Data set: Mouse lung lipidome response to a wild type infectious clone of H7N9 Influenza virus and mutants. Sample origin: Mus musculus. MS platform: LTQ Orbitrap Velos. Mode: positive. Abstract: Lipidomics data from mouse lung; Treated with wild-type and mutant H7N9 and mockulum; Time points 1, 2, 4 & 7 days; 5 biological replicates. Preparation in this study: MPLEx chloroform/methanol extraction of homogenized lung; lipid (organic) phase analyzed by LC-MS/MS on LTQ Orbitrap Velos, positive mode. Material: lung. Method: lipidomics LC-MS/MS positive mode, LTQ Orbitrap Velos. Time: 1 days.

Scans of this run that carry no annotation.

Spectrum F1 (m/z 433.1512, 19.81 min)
idx;m/z (Th);intensity
1;215.0850;7
2;223.0087;4
3;244.9667;4
4;271.1593;11
5;279.0869;21
6;320.9857;23
7;323.0037;6
8;335.1740;100
9;377.1144;69
10;415.4221;6

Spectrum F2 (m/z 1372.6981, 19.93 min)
idx;m/z (Th);intensity
1;734.3011;9
2;735.4655;100
3;736.3694;55
4;1313.2916;4
5;1354.3228;7
6;1355.0824;27

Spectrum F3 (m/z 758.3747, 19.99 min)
idx;m/z (Th);intensity
1;184.0009;86
2;280.9831;100
3;283.3091;6
4;285.1118;5
5;341.0684;14
6;355.2977;13
7;392.3412;5
8;415.0121;17
9;429.1541;44
10;503.1135;87
11;512.5605;6
12;573.5769;7
13;602.5111;4
14;617.6458;8
15;621.4321;5
16;660.8500;7
17;670.5404;4
18;676.4100;10
19;677.6240;7
20;695.5197;8
21;698.4054;34
22;699.3059;21
23;700.3652;11
24;701.2836;5
25;722.6362;5
26;726.5359;6
27;740.5002;47
28;741.6682;27

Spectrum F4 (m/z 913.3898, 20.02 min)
idx;m/z (Th);intensity
1;465.1573;6
2;505.6606;6
3;637.4459;10
4;639.6434;6
5;653.6393;24
6;659.5492;15
7;671.5100;6
8;686.0106;6
9;727.7848;9
10;728.6117;9
11;740.6764;5
12;790.5730;7
13;813.0267;5
14;825.5605;5
15;826.6271;14
16;843.5745;8
17;850.6469;13
18;853.5530;14
19;854.5385;6
20;863.7816;9
21;868.0542;10
22;871.3936;5
23;876.6809;7
24;877.7068;31
25;881.6384;8
26;884.5809;14
27;894.8613;32
28;895.6613;100

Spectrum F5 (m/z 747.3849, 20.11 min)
idx;m/z (Th);intensity
1;90.0331;4
2;97.8850;3
3;106.9463;4
4;108.1228;4
5;115.0911;4
6;118.1483;5
7;166.7988;4
8;184.0722;100
9;185.0762;11
10;190.0365;3
11;284.7391;3
12;354.6556;4
13;371.1193;4
14;463.2164;12
15;523.8108;5
16;650.3602;5
17;681.3206;4
18;693.2258;4

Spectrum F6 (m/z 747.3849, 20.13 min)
idx;m/z (Th);intensity
1;184.0667;60
2;397.3567;11
3;409.3417;11
4;463.3044;17
5;492.4258;9
6;562.5230;26
7;604.6292;12
8;605.8123;10
9;606.6145;40
10;631.5709;12
11;649.5737;44
12;650.4615;10
13;660.6417;15
14;662.7469;10
15;665.4515;11
16;673.5564;15
17;684.5999;18
18;686.8461;11
19;688.5806;33
20;689.5802;14
21;691.0791;12
22;697.6239;24
23;702.3743;11
24;711.3900;23
25;715.5444;16
26;718.9144;11
27;729.5702;100
28;730.5560;32

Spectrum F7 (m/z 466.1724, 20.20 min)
idx;m/z (Th);intensity
1;310.2703;3
2;311.2616;7
3;403.2651;3
4;421.2194;10
5;447.3536;32
6;448.3561;31
7;449.1412;100
8;449.8158;4

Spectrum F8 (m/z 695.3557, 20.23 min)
idx;m/z (Th);intensity
1;184.1208;10
2;233.2674;6
3;510.5053;12
4;552.6629;5
5;554.5447;6
6;593.4683;5
7;597.5613;9
8;613.4660;5
9;619.5360;9
10;621.3838;100
11;622.3906;63
12;631.7094;8
13;634.3353;5
14;635.3281;13
15;637.5271;7
16;638.5811;5
17;640.2557;5
18;642.5901;5
19;649.7535;7
20;650.5762;7
21;660.6281;6
22;662.6637;11
23;663.5933;9
24;676.5803;13
25;677.4557;34
26;678.5740;13
27;686.0104;11
28;686.7276;9

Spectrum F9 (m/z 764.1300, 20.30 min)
idx;m/z (Th);intensity
1;184.0458;59
2;185.1924;13
3;269.2144;9
4;391.2791;7
5;477.7957;7
6;526.5186;8
7;561.4331;8
8;577.9115;26
9;578.6550;50
10;579.6293;100
11;623.5660;12
12;647.9420;8
13;664.4503;9
14;676.7057;7
15;682.3894;9
16;687.4462;10
17;701.6874;14
18;704.0992;28
19;705.4424;32
20;706.6886;14
21;719.5338;10
22;720.5492;12
23;727.7745;11
24;728.6180;8
25;732.6097;13
26;745.6716;39
27;746.6648;51
28;747.6462;12

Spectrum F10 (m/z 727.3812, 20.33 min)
idx;m/z (Th);intensity
1;91.8644;4
2;106.9799;4
3;113.9899;4
4;116.0065;4
5;141.0294;5
6;184.0722;41
7;220.8070;4
8;313.1204;7
9;369.1808;29
10;409.6758;4
11;461.8279;4
12;475.5675;4
13;557.2031;17
14;613.2654;72
15;620.0114;4
16;669.3281;100
17;727.3786;6

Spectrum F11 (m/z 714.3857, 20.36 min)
idx;m/z (Th);intensity
1;181.0252;4
2;184.0724;3
3;245.0927;2
4;283.1080;4
5;313.1187;11
6;369.1812;55
7;557.2040;33
8;613.2664;100
9;669.3287;98

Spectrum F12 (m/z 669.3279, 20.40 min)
idx;m/z (Th);intensity
1;181.0252;18
2;189.0302;3
3;227.0457;3
4;245.0927;7
5;283.1082;13
6;313.1188;31
7;339.1708;3
8;353.1862;3
9;369.1813;100
10;383.1970;3
11;501.1421;4
12;557.2041;57
13;613.2665;92
14;669.3289;38

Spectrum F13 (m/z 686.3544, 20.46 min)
idx;m/z (Th);intensity
1;183.9877;77
2;283.2080;3
3;340.9888;10
4;342.0814;8
5;342.9231;4
6;355.1570;9
7;356.1305;4
8;357.0930;14
9;429.0743;29
10;430.1524;26
11;431.0867;71
12;432.2489;5
13;501.4933;3
14;503.4216;4
15;545.4113;5
16;546.4512;28
17;571.5125;5
18;587.6520;5
19;588.5701;7
20;621.3217;9
21;626.5370;6
22;627.6100;5
23;628.4368;5
24;636.2900;4
25;641.5119;7
26;667.6261;8
27;668.4390;33
28;669.3541;100

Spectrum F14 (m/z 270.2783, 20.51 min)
idx;m/z (Th);intensity
1;96.9914;3
2;98.0765;6
3;123.1073;3
4;124.1140;2
5;127.1685;3
6;128.1129;3
7;137.0332;5
8;155.2003;3
9;156.0622;2
10;158.1298;83
11;165.1889;2
12;169.1421;3
13;172.1508;2
14;193.1056;2
15;197.2453;3
16;210.1115;6
17;212.1577;2
18;213.2119;9
19;214.2060;3
20;224.2811;2
21;225.2397;6
22;228.0914;4
23;234.2308;23
24;235.2092;11
25;238.1277;8
26;242.0879;8
27;252.1972;92
28;253.1874;100

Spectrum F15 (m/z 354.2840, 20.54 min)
idx;m/z (Th);intensity
1;103.0495;100
2;175.0532;68
3;309.2690;4
4;319.3498;4
5;336.3922;16
6;337.2914;38

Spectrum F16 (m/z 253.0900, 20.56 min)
idx;m/z (Th);intensity
1;109.0927;3
2;111.1352;6
3;123.1221;4
4;125.1366;4
5;127.1266;5
6;135.0517;2
7;141.0519;3
8;147.1247;4
9;153.1815;2
10;155.1466;4
11;165.1198;5
12;168.9784;9
13;171.0970;2
14;175.2251;5
15;193.1173;9
16;194.0170;2
17;195.0053;27
18;197.1475;10
19;207.1898;9
20;211.0075;67
21;211.9571;3
22;217.2446;17
23;235.1933;100
24;236.0384;7

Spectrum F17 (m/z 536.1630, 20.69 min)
idx;m/z (Th);intensity
1;104.1065;7
2;147.0650;4
3;149.0441;58
4;167.0546;13
5;173.0796;2
6;184.0723;14
7;221.0831;12
8;223.0622;11
9;225.0421;4
10;239.0940;6
11;281.0499;75
12;299.0604;100
13;320.9183;3
14;326.9644;7
15;341.0159;10
16;344.9747;26
17;355.0675;2
18;359.0267;14
19;415.0346;40
20;417.8549;7
21;476.8680;6

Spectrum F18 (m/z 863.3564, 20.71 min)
idx;m/z (Th);intensity
1;116.9676;85
2;120.9656;2
3;134.9776;3
4;184.0723;12
5;195.0350;100
6;207.9972;4
7;369.1815;3

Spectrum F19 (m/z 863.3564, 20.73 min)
idx;m/z (Th);intensity
1;194.9242;16
2;669.3837;100
3;670.3856;4
4;677.6663;4
5;678.6429;6
6;775.5911;3
7;776.5450;3
8;827.5548;2
9;844.8169;3
10;845.6951;13
11;846.6437;4

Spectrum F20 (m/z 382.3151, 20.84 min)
idx;m/z (Th);intensity
1;103.0398;100
2;175.0240;63
3;224.9561;2
4;253.2110;3
5;261.2521;3
6;272.2693;3
7;280.2275;4
8;294.2915;3
9;307.9896;4
10;309.2487;3
11;314.3549;2
12;319.2960;5
13;322.2844;5
14;336.3240;4
15;337.2804;26
16;339.1621;3
17;340.2821;5
18;346.2971;5
19;347.2990;4
20;348.1602;3
21;364.2792;54
22;365.2782;20

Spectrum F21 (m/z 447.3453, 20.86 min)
idx;m/z (Th);intensity
1;83.0898;3
2;99.1001;18
3;123.0609;3
4;124.9754;6
5;141.0202;77
6;148.9146;5
7;162.9924;9
8;180.9950;4
9;289.1262;100
10;292.1939;3
11;307.1529;30
12;311.3017;10
13;323.2927;4
14;327.1335;3
15;335.3822;4
16;343.1020;5
17;384.3771;10
18;385.2167;4
19;387.0812;11
20;389.2031;4
21;391.1398;5
22;402.3887;10
23;405.0900;4
24;429.3273;46
25;430.3076;12
26;431.0625;100
27;431.7729;5
28;447.3515;14

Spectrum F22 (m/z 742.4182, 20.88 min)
idx;m/z (Th);intensity
1;183.9555;11
2;283.2863;8
3;383.6760;4
4;459.4549;3
5;480.5121;5
6;496.4385;3
7;547.3787;3
8;557.4858;11
9;564.5652;4
10;600.4357;3
11;601.3538;5
12;610.4685;5
13;613.0894;5
14;642.1896;5
15;644.5748;7
16;655.4845;7
17;656.5873;4
18;660.3209;7
19;661.5363;5
20;669.4333;100
21;670.4261;5
22;678.4543;3
23;679.5051;5
24;683.5634;15
25;684.3060;6
26;697.5497;10
27;706.6815;5
28;724.4744;60

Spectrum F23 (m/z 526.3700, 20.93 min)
idx;m/z (Th);intensity
1;104.1066;48
2;105.1099;16
3;184.0723;100
4;185.0760;36
5;186.0767;26
6;199.1309;2
7;283.2598;3
8;470.1176;6
9;508.3637;12
10;526.3746;23

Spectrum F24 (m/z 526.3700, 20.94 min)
idx;m/z (Th);intensity
1;184.0070;23
2;185.0053;9
3;185.9904;4
4;506.4173;3
5;507.4185;40
6;508.3808;100
7;509.2742;3

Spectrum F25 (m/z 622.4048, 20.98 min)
idx;m/z (Th);intensity
1;183.9855;100
2;481.4597;6
3;524.4817;2
4;562.4059;5
5;566.3901;6
6;576.4094;2
7;577.4753;29
8;578.4755;30
9;603.8066;2
10;604.5890;6

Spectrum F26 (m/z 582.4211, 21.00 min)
idx;m/z (Th);intensity
1;284.1028;2
2;441.4826;6
3;470.1379;3
4;501.5149;4
5;519.5056;7
6;523.5839;3
7;524.4744;44
8;525.2669;16
9;526.2399;100
10;527.3015;9
11;537.3989;9
12;552.4132;5
13;564.4822;10
14;565.5433;12

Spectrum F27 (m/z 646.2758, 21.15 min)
idx;m/z (Th);intensity
1;184.0402;29
2;225.9543;60
3;226.9141;3
4;289.0461;5
5;306.0204;17
6;344.0949;4
7;346.0973;10
8;406.3792;4
9;461.4223;4
10;487.4765;8
11;505.5351;48
12;506.4042;64
13;507.2713;7
14;542.4070;4
15;544.4661;11
16;547.5526;3
17;583.5440;4
18;586.2936;11
19;587.4309;6
20;588.4940;5
21;602.5289;100
22;603.7101;4
23;610.5406;5
24;627.7860;13
25;628.3900;77
26;629.3370;14
27;637.0142;6
28;637.8694;4

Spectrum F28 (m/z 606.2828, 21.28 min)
idx;m/z (Th);intensity
1;183.9984;4
2;250.0772;2
3;265.3127;9
4;268.1362;3
5;293.2892;4
6;294.1929;3
7;322.0542;43
8;364.3111;12
9;465.4390;5
10;516.3155;16
11;531.8151;2
12;532.4663;3
13;534.2463;2
14;545.4277;3
15;546.4554;13
16;548.4697;6
17;549.7827;2
18;561.5550;2
19;587.7634;6
20;588.3966;100
21;589.2342;2

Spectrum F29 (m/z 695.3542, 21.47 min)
idx;m/z (Th);intensity
1;183.9423;53
2;447.7803;11
3;461.3522;12
4;509.4225;11
5;510.5087;27
6;541.5136;13
7;546.1746;11
8;552.5837;11
9;571.5084;16
10;575.2463;14
11;591.5380;11
12;596.4857;31
13;597.5428;35
14;619.5148;25
15;632.4531;15
16;634.6459;16
17;635.3293;34
18;637.4380;13
19;649.8488;11
20;650.5597;11
21;659.5404;20
22;662.7083;24
23;663.5667;25
24;665.3069;11
25;667.5657;12
26;677.4388;100
27;678.3384;29
28;686.2905;12

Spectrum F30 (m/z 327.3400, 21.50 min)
idx;m/z (Th);intensity
1;95.0851;3
2;98.9837;100
3;105.0330;3
4;109.1003;2
5;174.9911;35
6;233.0359;3
7;250.9991;5
8;285.0499;2
9;296.2925;3
